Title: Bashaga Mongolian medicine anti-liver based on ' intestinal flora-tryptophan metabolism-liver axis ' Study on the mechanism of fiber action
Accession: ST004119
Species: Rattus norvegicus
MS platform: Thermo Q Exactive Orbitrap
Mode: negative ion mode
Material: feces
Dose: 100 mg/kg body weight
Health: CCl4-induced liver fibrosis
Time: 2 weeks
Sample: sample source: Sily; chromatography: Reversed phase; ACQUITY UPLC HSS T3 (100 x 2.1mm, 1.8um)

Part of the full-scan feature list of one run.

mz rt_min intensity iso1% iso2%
117.0544 3.27 6.0e4 - -
472.2761 3.31 1.3e5 - -
257.0672 3.31 5.3e4 - -
296.1134 3.31 3.4e4 - -
425.1028 3.34 4.9e5 - -
257.1028 3.34 4.8e5 - -
271.1187 3.34 4.1e5 - -
279.0908 3.34 3.7e5 - -
161.0471 3.34 3.4e5 - -
289.0751 3.34 3.4e5 - -
289.1114 3.34 3.1e5 - -
523.1754 3.34 3.1e5 - -
339.1116 3.34 3.0e5 - -
274.0332 3.34 2.9e5 - -
301.1291 3.34 2.7e5 - -
287.0959 3.34 2.6e5 - -
281.0699 3.34 2.4e5 - -
348.9525 3.34 2.1e5 - -
461.1847 3.34 2.1e5 - -
435.1301 3.34 2.0e5 - -
349.0960 3.34 2.0e5 - -
409.2810 3.34 1.9e5 - -
227.0565 3.34 1.9e5 - -
513.1068 3.34 1.8e5 - -
277.0751 3.34 1.7e5 - -
194.0451 3.34 1.7e5 - -
485.1115 3.34 1.7e5 27 -
351.1111 3.34 1.7e5 - -
471.1333 3.34 1.6e5 - -
463.1639 3.34 1.5e5 - -
309.1374 3.34 1.5e5 - -
259.0723 3.34 1.3e5 - -
331.0854 3.34 1.3e5 - -
269.1029 3.34 1.2e5 - -
389.0906 3.34 1.2e5 - -
245.1028 3.34 1.2e5 - -
301.0749 3.34 1.1e5 - -
317.0697 3.34 1.1e5 - -
330.0653 3.34 1.1e5 - -
419.1741 3.34 1.1e5 - -
243.0871 3.34 1.0e5 - -
327.1110 3.34 1.0e5 - -
347.0802 3.34 9.3e4 - -
496.2653 3.34 9.1e4 - -
429.1950 3.34 7.8e4 - -
261.0801 3.34 5.7e4 - -
403.0699 3.34 5.3e4 - -
211.0605 3.34 4.3e4 - -
215.0919 3.38 5.4e5 7 -
305.1063 3.38 4.8e5 12 -
333.1014 3.38 4.7e5 - -
427.2334 3.38 4.5e5 28 -
350.9682 3.38 3.9e5 - -
261.1342 3.38 3.8e5 - -
361.0956 3.38 3.7e5 - -
343.0856 3.38 3.4e5 - -
363.1593 3.38 3.3e5 - -
333.1345 3.38 2.8e5 - -
291.0907 3.38 2.5e5 - -
175.0265 3.38 2.5e5 - -
119.0490 3.38 2.3e5 - -
447.1692 3.38 2.0e5 - -
132.0442 3.38 2.0e5 - -
291.0235 3.38 1.9e5 - -
335.1169 3.38 1.9e5 - -
363.1112 3.38 1.8e5 - -
483.0964 3.38 1.7e5 - -
295.0854 3.38 1.7e5 - -
228.0272 3.38 1.6e5 - -
134.0599 3.38 1.5e5 - -
289.9982 3.38 1.4e5 - -
315.1449 3.38 1.4e5 - -
304.9630 3.38 1.4e5 - -
459.1692 3.38 1.3e5 - -
189.1124 3.38 1.3e5 - -
163.0522 3.38 1.3e5 - -
430.1137 3.38 1.3e5 - -
120.0441 3.38 1.2e5 - -
437.1712 3.38 1.2e5 - -
247.0644 3.38 1.2e5 - -
337.0957 3.38 1.1e5 - -
335.0803 3.38 9.8e4 - -
439.1639 3.38 7.7e4 - -
439.1067 3.38 6.2e4 - -
435.2055 3.42 5.3e5 - -
539.1704 3.42 5.2e5 - -
201.0762 3.42 3.7e5 - -
235.0642 3.42 3.7e5 - -
347.1163 3.42 3.6e5 - -
255.0872 3.42 3.5e5 - -
515.1226 3.42 2.9e5 - -
351.1481 3.42 2.6e5 - -
365.1271 3.42 2.6e5 - -
271.0821 3.42 2.6e5 - -
377.2179 3.42 2.6e5 - -
403.1035 3.42 2.4e5 - -
501.1432 3.42 2.2e5 - -
197.1174 3.42 2.2e5 - -
323.1168 3.42 2.0e5 - -
243.0805 3.42 2.0e5 - -
449.1847 3.42 2.0e5 - -
324.9450 3.42 2.0e5 - -
481.2994 3.42 1.9e5 - -
411.1118 3.42 1.8e5 - -
387.1223 3.42 1.4e5 - -
213.0762 3.42 1.3e5 - -
489.1794 3.42 1.2e5 - -
218.1109 3.42 1.2e5 - -
393.1561 3.42 1.2e5 - -
445.1901 3.42 1.2e5 - -
375.2023 3.42 1.1e5 - -
397.1866 3.42 1.1e5 - -
248.0559 3.42 1.0e5 - -
425.0908 3.42 1.0e5 - -
366.8873 3.42 1.0e5 - -
451.2544 3.42 8.9e4 - -
256.0697 3.42 8.4e4 - -
337.0402 3.42 8.3e4 - -
197.0811 3.42 4.1e4 - -
183.0655 3.42 3.7e4 - -
303.6062 3.45 1.8e5 - -
233.1390 3.45 8.9e4 - -
294.0985 3.45 6.5e4 - -
312.6119 3.45 5.7e4 - -
319.1299 3.45 4.2e4 - -
437.0908 3.49 4.7e5 - -
220.0610 3.49 4.6e5 - -
467.1015 3.49 4.3e5 - -
343.0487 3.49 3.4e5 - -
295.1213 3.49 2.8e5 - -
486.2528 3.49 1.9e5 - -
264.9444 3.49 1.8e5 - -
361.1405 3.49 1.8e5 - -
247.1547 3.49 1.6e5 - -
329.0694 3.49 1.1e5 - -
631.2402 3.49 8.3e4 - -
249.0801 3.49 8.3e4 - -
123.0439 3.49 8.0e4 - -
199.0968 3.49 6.3e4 - -
473.3231 3.52 1.2e5 - -
111.0186 3.52 9.1e4 - -
109.0394 3.52 8.1e4 - -
627.4081 3.56 2.9e5 30 -
671.2753 3.56 2.1e5 - -
665.2825 3.56 1.5e5 - -
253.1079 3.56 1.5e5 - -
482.2870 3.56 9.0e4 - -
307.1219 3.59 3.5e5 - -
201.1124 3.59 2.6e5 - -
466.2920 3.59 2.3e5 26 -
275.1499 3.59 2.3e5 - -
203.1281 3.59 2.0e5 - -
333.1918 3.59 1.9e5 - -
423.0755 3.59 1.9e5 - -
304.6141 3.59 8.0e4 - -
253.0713 3.63 5.1e5 - -
441.1220 3.63 4.1e5 - -
146.0600 3.63 3.9e5 - -
231.1233 3.63 2.8e5 - -
393.2859 3.63 2.4e5 - -
196.0065 3.63 2.3e5 - -
966.6593 3.63 2.2e5 - -
254.1031 3.63 1.9e5 - -
319.2123 3.63 1.7e5 - -
456.2821 3.63 1.4e5 - -
435.1667 3.63 1.4e5 - -
439.2915 3.63 1.3e5 - -
591.2820 3.63 1.2e5 - -
457.1170 3.63 1.2e5 - -
449.1456 3.63 9.7e4 - -
197.8072 3.63 8.7e4 - -
207.0656 3.63 6.1e4 - -
289.0751 3.66 4.3e5 - -
237.0800 3.66 4.3e5 - -
137.0232 3.66 4.2e5 - -
591.3183 3.66 4.0e5 - -
190.0500 3.66 3.5e5 - -
319.0853 3.66 2.6e5 - -
407.2650 3.66 2.3e5 - -
373.0940 3.66 2.2e5 - -
423.2964 3.66 2.1e5 - -
448.2812 3.66 1.3e5 - -
181.0133 3.66 1.2e5 - -
276.0852 3.66 1.1e5 - -
181.0498 3.66 9.7e4 - -
424.2190 3.66 8.5e4 - -
236.0720 3.66 8.3e4 - -
284.1584 3.66 7.6e4 - -
470.2595 3.66 7.5e4 - -
234.0562 3.66 7.1e4 - -
443.1743 3.66 6.5e4 - -
159.0651 3.70 1.6e5 - -
435.2594 3.70 1.3e5 - -
365.1625 3.70 1.0e5 - -
417.1191 3.74 5.2e5 - -
131.0701 3.74 4.0e5 - -
579.1503 3.74 3.9e5 45 -
450.2973 3.74 3.7e5 - -
297.1340 3.74 3.6e5 - -
401.1250 3.74 3.2e5 - -
